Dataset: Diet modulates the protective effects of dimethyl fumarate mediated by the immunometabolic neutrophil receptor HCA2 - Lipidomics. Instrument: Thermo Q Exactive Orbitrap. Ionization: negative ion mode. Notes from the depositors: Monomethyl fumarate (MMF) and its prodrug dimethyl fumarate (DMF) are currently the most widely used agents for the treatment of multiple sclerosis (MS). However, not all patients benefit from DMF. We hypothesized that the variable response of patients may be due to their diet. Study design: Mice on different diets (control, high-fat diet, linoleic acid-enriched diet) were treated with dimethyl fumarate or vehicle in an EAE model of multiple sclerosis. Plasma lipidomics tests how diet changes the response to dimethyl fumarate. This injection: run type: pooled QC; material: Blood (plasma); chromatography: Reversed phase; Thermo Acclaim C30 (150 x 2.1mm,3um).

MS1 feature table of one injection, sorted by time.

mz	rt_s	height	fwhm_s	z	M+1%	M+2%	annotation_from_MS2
554.3248	175	1.1e6	13	1	40	-
339.1994	178	1.1e6	17	1	23	-
606.0382	183	7.5e5	14	-	-	-
608.3176	185	2.5e6	14	1	31	7
1103.6494	185	2.5e6	14	1	61	23
1171.6369	185	1.3e6	14	1	52	19
1129.6653	185	8.2e5	19	1	56	25
676.3051	185	8.2e5	17	1	32	-
1239.6231	185	5.5e5	17	1	53	-
1085.6763	185	3.9e5	11	1	66	-
1334.6579	185	3.9e5	11	1	63	-
540.3300	188	9.3e7	14	1	28	5
480.3088	188	3.0e7	14	1	27	4
1035.6625	188	1.1e7	12	1	51	17
1061.6780	188	2.5e6	19	1	51	20
1530.9925	188	2.2e6	9	1	89	-
255.2327	188	1.2e6	14	1	18	-
1599.9822	188	1.1e6	9	-	-	-
554.3452	188	9.4e5	14	1	27	21
1557.0084	188	8.2e5	12	1	78	33
1666.9683	188	7.9e5	9	1	73	-
1624.9941	188	5.6e5	12	1	63	-
584.3556	188	3.9e5	17	1	27	-
1068.7215	192	2.1e6	12	1	60	18
1136.7092	192	5.8e5	14	1	61	-
1564.0547	192	4.8e5	9	-	-	-
573.3896	194	2.4e7	14	1	28	7
513.3684	194	1.4e7	14	1	27	4
510.2829	194	3.5e6	14	1	30	6
572.3833	194	1.4e6	14	-	-	-
288.2921	194	1.2e6	14	-	-	-
452.2776	194	1.2e6	12	1	24	-	LPE 16:0, C21H44NO7P [M-H]-
512.3622	194	8.7e5	14	-	-	-
1101.7808	194	7.7e5	11	-	-	-
1204.6959	194	4.2e5	12	1	46	-
566.3458	197	3.5e7	14	1	32	6
506.3244	197	1.9e7	14	1	29	4
1094.7372	197	2.0e6	11	1	67	19
1087.6939	197	1.9e6	11	1	61	20
281.2481	197	1.3e6	14	1	21	-
634.3335	197	1.3e6	14	1	35	8
641.3776	197	7.7e5	14	1	28	-
1162.7245	197	7.5e5	11	1	65	-
1155.6812	197	5.0e5	14	1	66	-
485.3374	200	3.0e6	14	1	26	5
473.2819	200	8.6e5	14	1	33	-
702.3211	200	5.8e5	14	1	33	-
543.3430	203	8.0e6	14	1	28	6
536.2992	203	1.8e6	11	1	26	5
489.2597	203	1.2e6	11	1	31	-
478.2935	203	7.1e5	14	1	24	-	LPE 18:1, C23H46NO7P [M-H]-
592.3625	208	5.4e5	16	1	33	7	LPC 20:2, C28H54NO7P [M+HCOO]-
532.3415	208	4.0e5	14	1	30	5
655.4230	211	5.2e5	11	1	43	12
466.3311	216	4.4e5	12	1	25	4
554.3475	218	9.2e5	14	1	29	5
494.3263	218	4.3e5	14	1	28	4
660.1697	220	9.1e5	19	1	41	9
602.1638	220	4.4e5	17	1	40	8
570.1735	223	4.7e5	19	1	36	9
557.1096	226	6.5e5	10	1	33	16
485.0699	226	5.8e5	8	1	27	11
772.3246	238	8.6e5	16	1	35	10
568.3613	240	7.9e7	9	1	30	6
508.3400	240	4.7e7	9	1	29	5
1091.7248	240	8.8e6	9	1	59	23
1159.7124	240	4.2e6	9	1	60	22
636.3490	240	3.9e6	12	1	33	7
283.2637	240	3.3e6	12	1	18	-
1227.6985	240	2.7e6	12	1	71	22
1683.0743	240	1.9e6	9	1	96	45
1615.0854	240	1.8e6	9	1	103	48
704.3370	240	1.6e6	15	1	36	8
1295.6858	240	1.6e6	12	1	61	28
1751.0602	240	1.3e6	9	1	97	49
1363.6739	240	8.4e5	13	1	61	24
1819.0471	240	8.2e5	9	1	92	52
582.3770	240	6.8e5	9	1	36	-
2275.4202	240	6.2e5	9	1	71	-
2343.4046	240	5.2e5	9	-	-	-
1887.0337	240	4.6e5	9	1	103	41
558.3322	240	4.2e5	12	1	29	27
1149.6824	240	4.1e5	9	1	46	43
612.3881	240	4.0e5	9	1	26	-
538.3144	244	4.8e6	10	1	27	-	C25H49NO9P-
594.3770	244	1.0e6	12	1	39	-	LPC 20:1, C28H56NO7P [M+HCOO]-
534.3558	244	9.4e5	10	1	23	-
480.3094	246	1.6e6	9	1	28	-
840.3122	246	4.6e5	18	1	35	-
582.3817	264	4.5e5	11	1	29	6
655.4257	281	8.7e5	8	1	45	10
465.3045	301	3.0e7	9	1	30	4
533.2921	301	2.2e6	9	1	32	4
550.2824	301	1.1e6	11	1	30	3
601.2798	301	8.7e5	8	1	29	5
669.2678	301	7.3e5	9	1	34	8
953.5992	301	6.0e5	8	1	69	27
737.2554	301	5.9e5	11	1	39	8
805.2429	301	4.0e5	11	1	44	15
913.5871	312	4.6e5	10	1	61	-
915.6023	314	1.6e6	8	1	59	20
961.6083	314	4.3e5	8	1	60	22
479.3217	319	4.9e5	10	1	29	5
605.4072	342	5.3e5	11	1	37	8
691.5043	343	5.8e5	9	1	41	11	SM 30:1;O2, C35H71N2O6P [M+HCOO]-
736.5204	345	6.9e6	9	1	45	13
804.5077	345	1.0e6	9	1	45	14
409.3118	352	8.8e5	9	1	27	5
574.4523	390	1.3e6	9	1	37	6
719.5350	416	1.7e6	11	1	42	11	SM 32:1;O2, C37H75N2O6P [M+HCOO]-
659.5136	416	8.4e5	11	1	37	9
822.5300	416	4.1e5	13	1	45	-	C44H76NO8P [M+HCOO]-
764.5505	420	1.8e6	9	1	50	14
915.5993	421	1.1e6	9	1	72	21
1191.7689	421	7.1e5	9	1	78	28
1189.7553	421	5.9e5	11	1	78	-
969.6095	421	5.3e5	9	1	65	25
1370.7781	423	3.7e6	11	1	75	33
722.4977	423	1.1e6	13	1	41	10	PC 28:0, C36H72NO8P [M+HCOO]-
1438.7656	423	7.8e5	11	1	77	37
1506.7532	423	4.0e5	11	1	76	35
848.5448	425	9.2e5	17	1	53	-	C46H78NO8P [M+HCOO]-
898.5604	425	8.9e5	11	1	57	16	C50H80NO8P [M+HCOO]-
745.5505	429	3.0e6	12	1	45	11	SM 34:2;O2, C39H77N2O6P [M+HCOO]-
685.5288	429	1.1e6	12	1	40	9	C38H74N2O6P-
813.5379	429	5.5e5	12	1	51	-
881.5244	429	4.7e5	12	1	46	16
748.5137	431	6.5e5	15	1	42	12	C38H74NO8P [M+HCOO]-
798.5297	437	1.3e6	13	1	47	14	C42H76NO8P [M+HCOO]-
588.4665	442	7.2e5	9	1	39	5
874.5608	446	3.0e6	13	1	56	16
942.5481	446	4.8e5	13	1	58	18
824.5450	447	2.6e6	16	1	50	-	PC 36:5, C44H78NO8P [M+HCOO]-
774.5292	449	3.5e6	13	1	45	11	PC 32:2, C40H76NO8P [M+HCOO]-
714.5080	449	6.0e5	13	1	40	9
842.5167	449	4.3e5	13	1	52	-	C42H78NNaO12P-
881.5191	451	8.2e5	10	1	52	17	PI 38:6, C47H79O13P [M-H]-
1472.8249	451	4.2e5	10	1	79	40
733.5501	459	1.6e6	12	1	42	11
673.5286	459	6.6e5	12	1	42	8
936.5196	459	5.6e5	20	1	66	23
1004.5065	459	4.7e5	19	1	63	21
800.5447	461	6.4e6	20	1	50	14	PC 34:3, C42H78NO8P [M+HCOO]-
740.5232	461	9.4e5	20	1	40	12	C41H76NO8P [M-H]-
868.5315	461	8.3e5	20	1	60	22	C44H80NNaO12P-
850.5604	464	1.3e7	14	1	52	15
918.5480	464	1.8e6	14	1	53	16
986.5351	464	1.3e6	16	1	51	22
790.5398	464	1.1e6	14	1	53	14
732.5628	466	1.2e6	11	-	-	-
1054.5223	466	9.0e5	16	1	58	19
1122.5091	466	6.9e5	14	1	51	18
778.5682	466	5.9e5	10	1	48	14
1190.4969	466	4.1e5	14	1	59	20
796.5132	466	4.1e5	12	1	41	-
857.5183	471	1.8e7	11	1	50	15
925.5060	471	2.6e6	13	1	50	16
993.4933	471	1.4e6	13	1	57	15
1061.4803	471	1.0e6	13	1	56	19
1129.4675	471	7.5e5	10	1	52	18
763.5604	471	4.9e5	13	1	44	-
1197.4547	471	4.7e5	8	1	62	18
826.5607	479	2.2e7	13	1	49	14
883.5344	479	8.2e6	12	1	51	15	PI 38:5, C47H81O13P [M-H]-
766.5391	479	2.5e6	13	1	41	12
894.5480	479	2.4e6	15	1	53	15
962.5355	479	1.5e6	15	1	62	18
1030.5228	479	1.1e6	15	1	54	19
951.5217	479	1.1e6	12	1	52	19	C48H81NaO15P-
1098.5100	479	7.5e5	17	1	50	17
1019.5096	479	5.2e5	13	1	60	19
1166.4974	479	4.8e5	17	1	60	23
900.5767	481	7.2e5	15	1	61	20	C50H82NO8P [M+HCOO]-
812.5458	481	5.6e5	14	1	51	-
833.5193	484	4.8e6	11	1	46	14
901.5077	484	6.6e5	11	1	46	-	C44H79NaO15P-
1474.8431	490	8.6e5	12	1	82	41
820.5150	492	3.4e6	11	1	49	14
859.5357	492	2.1e6	13	1	49	14	PI 36:3, C45H81O13P [M-H]-
956.4895	492	4.1e5	11	1	46	16
888.5025	493	6.3e5	11	1	51	14
800.5455	496	4.6e6	15	1	50	14	PC 34:3, C42H78NO8P [M+HCOO]-
1173.7619	496	2.4e6	11	1	81	-
740.5240	496	6.4e5	15	1	48	14
868.5327	496	6.3e5	12	1	49	13
936.5208	496	4.7e5	12	1	49	16
1175.7762	499	7.5e6	14	1	78	31	C73H107O12-
788.5456	499	1.4e6	15	1	46	-
846.5298	499	8.1e5	14	1	54	18
1221.7816	499	7.4e5	12	1	84	38
1238.7721	499	4.2e5	11	1	77	28
828.5627	504	7.3e6	13	1	48	12
1054.5223	504	1.1e6	18	1	54	26
896.5508	504	5.6e5	13	1	57	-
850.5604	507	9.1e7	13	1	53	16
747.5657	507	3.8e7	13	1	46	11
687.5442	507	1.4e7	13	1	41	10
790.5387	507	8.5e6	13	1	53	14
918.5477	507	6.0e6	18	1	54	18	C48H82NNaO12P-
1553.1236	507	3.2e6	13	1	94	45
1656.1189	507	3.1e6	13	1	107	66
815.5537	507	2.9e6	16	1	62	21
986.5351	507	2.4e6	18	1	59	23
1621.1101	507	1.8e6	13	1	102	60
1724.1046	507	1.7e6	13	1	100	59
1689.1000	507	1.2e6	13	1	91	48
1792.0921	507	1.1e6	13	1	98	64
864.5751	507	1.0e6	13	1	51	15	C48H83NO10P-
714.5523	507	8.9e5	13	1	37	-
814.5604	507	8.8e5	18	-	-	-
1450.1302	507	8.2e5	13	1	97	38
2427.6601	507	6.9e5	10	-	-	-
1860.0793	507	6.0e5	13	1	90	63
1757.0845	507	6.0e5	13	1	100	60
840.5317	507	5.9e5	16	1	50	29
2359.6806	507	5.4e5	10	-	-	-
1518.1190	507	5.2e5	13	1	91	-
2495.6511	507	5.1e5	10	1	90	-
951.5273	507	5.0e5	18	1	55	17
1634.1208	507	4.4e5	10	1	93	56
2463.6725	507	4.2e5	8	1	57	-
1122.5098	508	6.1e5	18	1	64	-
1682.1332	512	5.7e5	10	1	105	-
876.5762	514	1.3e7	15	1	55	15	PC 40:7, C48H82NO8P [M+HCOO]-
796.5136	514	5.7e6	14	1	48	13
750.5293	514	3.3e6	18	1	44	15	PC 30:0, C38H76NO8P [M+HCOO]-
944.5637	514	1.2e6	14	1	54	24	C50H84NNaO12P-
690.5082	514	7.1e5	18	1	40	-
1588.1921	514	7.0e5	11	1	95	54
1012.5512	514	6.0e5	17	1	48	23
1398.8100	517	8.2e5	14	1	84	41
864.5013	517	5.3e5	14	1	51	-
1485.2038	517	4.0e5	11	1	80	39
782.6386	519	3.5e7	14	1	46	12
722.6170	519	8.7e6	14	1	43	11
850.6229	519	4.0e6	14	1	49	14
753.5421	519	3.2e6	17	1	45	11
918.6139	519	2.1e6	11	1	49	-
781.6324	519	1.5e6	17	-	-	-
986.6009	519	1.1e6	11	1	43	11
1520.2759	519	7.9e5	11	1	87	46
1054.5882	519	6.4e5	11	1	56	-
822.5299	522	4.3e6	11	1	52	14
871.5343	522	1.3e6	11	1	44	16	PI 37:4, C46H81O13P [M-H]-
890.5182	522	5.1e5	11	-	-	-
836.5813	522	4.3e5	14	1	48	-
1514.1796	522	4.1e5	11	1	81	-
776.5451	525	1.7e7	15	1	45	11
716.5239	525	3.0e6	15	1	41	10
844.5322	525	1.2e6	12	1	46	-
773.5810	525	9.4e5	15	1	44	-	C42H82N2O8P-
912.5216	525	6.4e5	11	-	-	-
762.5081	528	2.5e6	12	1	43	-
1564.1976	528	8.3e5	12	1	79	37
1626.0952	528	7.1e5	13	1	89	-
1030.5229	528	6.9e5	20	-	-	-
972.4898	528	4.3e5	13	-	-	-
826.5607	532	2.1e8	17	1	50	14
740.5464	532	5.2e7	17	1	44	10
766.5388	532	2.5e7	17	1	48	13
1608.1191	532	1.2e7	13	1	99	51
894.5477	532	7.3e6	17	1	51	16
1676.1077	532	3.8e6	17	1	105	53
1522.1053	532	3.6e6	13	1	96	45
739.5401	532	3.4e6	17	-	-	-
772.5131	532	3.2e6	17	1	40	13
840.5748	532	2.1e6	17	1	51	-
962.5351	532	2.0e6	20	1	53	-
2389.6695	532	1.9e6	10	1	135	101
1744.0941	532	1.6e6	13	1	87	50
1558.1028	532	1.4e6	13	1	90	-
1590.0933	532	1.2e6	14	1	86	-
2457.6523	532	1.1e6	10	1	156	-
816.5307	532	9.0e5	17	1	37	-
2527.6483	532	5.7e5	17	1	60	29
2373.6476	532	5.2e5	10	-	-	-
870.5855	532	5.2e5	13	1	70	-
698.5574	535	2.1e6	17	1	47	-	C40H76NO8-
808.5340	535	1.8e6	17	1	45	-
2484.6701	535	6.2e5	17	-	-	-
2415.6815	535	5.9e5	14	1	164	-
1812.0811	535	5.3e5	13	-	-	-
788.5234	535	5.0e5	14	1	44	-
843.5484	535	4.3e5	17	-	-	-
2418.6938	535	4.1e5	20	-	-	-
852.5756	539	5.0e7	14	1	51	16	PC 38:5, C46H82NO8P [M+HCOO]-
792.5557	539	3.9e6	14	1	46	17
1634.1334	539	3.6e6	14	1	106	59
920.5633	539	2.8e6	14	1	58	-	C48H84NNaO12P-
1702.1215	539	1.7e6	10	1	101	60
988.5508	539	8.8e5	10	-	-	-
1548.1196	539	5.9e5	14	-	-	-
866.5906	539	5.2e5	14	-	-	-
1584.1194	542	4.4e6	17	1	101	-
1611.1340	542	3.4e6	26	-	-	-
1652.1092	542	1.4e6	14	1	98	-
1679.1211	542	1.1e6	23	-	-	-
849.6124	542	7.6e5	10	-	-	-
2435.6679	542	6.9e5	14	1	118	-
2409.6574	542	5.8e5	14	1	152	-
1498.1050	542	5.3e5	14	1	99	53
804.5197	546	4.0e6	17	1	53	-
798.5294	546	2.8e6	17	1	49	-
859.5335	546	1.8e6	13	1	48	-	PI 36:3, C45H81O13P [M-H]-
2341.6703	546	9.6e5	17	1	138	-
2367.6829	546	9.5e5	13	1	137	-
438.0975	546	9.3e5	34	-	-	-
802.5610	548	3.0e8	20	1	48	13
742.5393	548	4.3e7	13	1	44	11
1560.1201	548	2.8e7	13	1	95	48
870.5476	548	7.9e6	24	1	51	14
1628.1063	548	5.7e6	20	1	87	44
2317.6717	548	5.4e6	13	1	140	102
830.5339	548	3.1e6	9	1	57	-
816.5756	548	2.8e6	20	1	45	13	PC 34:2, C42H80NO8P [M+CH3COO]-
2385.6589	548	1.9e6	13	1	127	99
1696.0947	548	1.4e6	28	-	-	-
846.5857	548	1.1e6	17	1	44	14
743.4872	548	8.0e5	13	1	49	-	C40H73O10P [M-H]-
2453.6450	548	7.6e5	17	1	103	85
792.5291	548	7.5e5	13	1	60	63
749.5810	548	7.0e5	17	1	37	-	SM 34:0;O2, C39H81N2O6P [M+HCOO]-
293.1754	548	5.0e5	20	-	-	-
767.5579	551	1.4e7	11	1	69	27
738.5083	551	4.2e6	14	1	46	-	PE 36:4, C41H74NO8P [M-H]-
822.5288	551	2.0e6	17	1	57	21
909.5498	551	1.3e6	13	-	-	-	PI 40:6, C49H83O13P [M-H]-
885.5475	551	9.5e5	13	-	-	-	PI 38:4, C47H83O13P [M-H]-
1698.1032	551	6.6e5	20	-	-	-
819.5500	551	5.5e5	23	1	45	21
828.5761	555	6.6e7	17	1	51	14
1586.1344	555	6.8e6	17	1	91	46
1654.1238	555	2.7e6	17	1	93	47
2411.6682	555	9.2e5	31	1	124	97
361.1630	555	8.0e5	37	1	24	-
2370.7017	555	7.6e5	20	1	80	-
2438.6897	555	7.4e5	14	1	55	31
2479.6567	555	4.6e5	17	1	165	108
843.5951	555	4.2e5	17	-	-	-
1764.0828	555	3.9e5	27	1	121	-
896.5637	559	4.4e6	17	1	51	17
938.5358	559	1.9e6	20	1	52	15
1612.1455	559	1.8e6	31	1	84	48
1722.1108	559	1.3e6	14	1	100	52
1680.1384	559	8.3e5	14	1	100	54
1790.0983	559	6.0e5	14	1	112	52
1748.1261	559	4.8e5	20	1	109	72
835.5346	562	2.7e6	13	1	42	13	PI 34:1, C43H81O13P [M-H]-
764.5235	562	2.4e6	13	1	47	-	PE 38:5, C43H76NO8P [M-H]-
964.5510	562	1.7e6	17	1	53	14
1006.5233	562	8.8e5	17	1	53	22
1032.5387	562	8.6e5	13	1	57	-
864.5777	562	8.5e5	19	-	-	-
1074.5107	562	5.2e5	13	-	-	-
1100.5265	562	4.6e5	13	-	-	-
780.5194	565	2.2e6	16	1	53	-
1001.5668	568	1.0e6	12	1	43	15
1623.1509	568	8.3e5	12	1	82	55
841.5804	568	7.0e5	15	-	-	-
1691.1400	568	5.0e5	9	1	106	-
1550.2080	571	6.8e6	13	1	93	44
865.5921	571	6.2e6	20	1	51	15
1618.1945	571	3.0e6	9	1	90	41
933.5798	571	2.1e6	23	1	53	14
714.5088	571	1.6e6	16	1	51	-	PE 34:2, C39H74NO8P [M-H]-
1555.1635	571	1.5e6	12	1	92	51
2302.8047	571	9.4e5	9	1	119	80
806.5318	571	8.8e5	47	1	51	-
1549.2021	571	8.0e5	13	-	-	-
2370.7899	571	7.7e5	9	-	-	-
787.5759	571	7.2e5	16	1	45	29
1741.1532	571	4.8e5	17	1	103	-
797.6052	575	1.4e8	16	1	46	13
852.5766	575	3.3e7	17	1	53	23	PC 38:5, C46H82NO8P [M+HCOO]-
737.5837	575	1.9e7	16	1	42	11
796.5992	575	8.9e6	16	-	-	-
792.5558	575	2.8e6	17	1	45	-	C45H80NO8P [M-H]-
1605.1793	575	2.3e6	13	1	104	58
1581.1796	575	2.2e6	20	1	88	51
736.5772	575	1.4e6	13	-	-	-
811.6197	575	1.3e6	16	1	44	11
920.5642	575	1.3e6	23	1	47	-	C48H84NNaO12P-
2390.7490	575	9.6e5	10	1	130	93
836.5811	575	9.2e5	17	1	47	14
1673.1673	575	8.2e5	17	1	98	63
2458.7353	575	6.0e5	17	1	135	72
885.5504	578	1.3e8	14	1	53	16
1638.1531	578	5.8e6	14	1	88	46
953.5378	578	5.3e6	17	1	53	18
1706.1423	578	2.1e6	14	1	80	46
1772.1046	578	2.0e6	11	1	109	84
1669.1262	578	1.6e6	14	1	97	56
790.5615	578	1.6e6	17	1	39	-
1693.1267	578	1.5e6	14	1	104	63
1637.1518	578	9.4e5	17	-	-	-
1649.1675	578	7.1e5	23	1	99	50
2547.6789	578	6.7e5	11	-	-	-
1794.0864	578	6.7e5	11	1	134	76
2422.7246	578	6.5e5	14	1	67	-
2525.7045	578	5.9e5	14	1	107	83
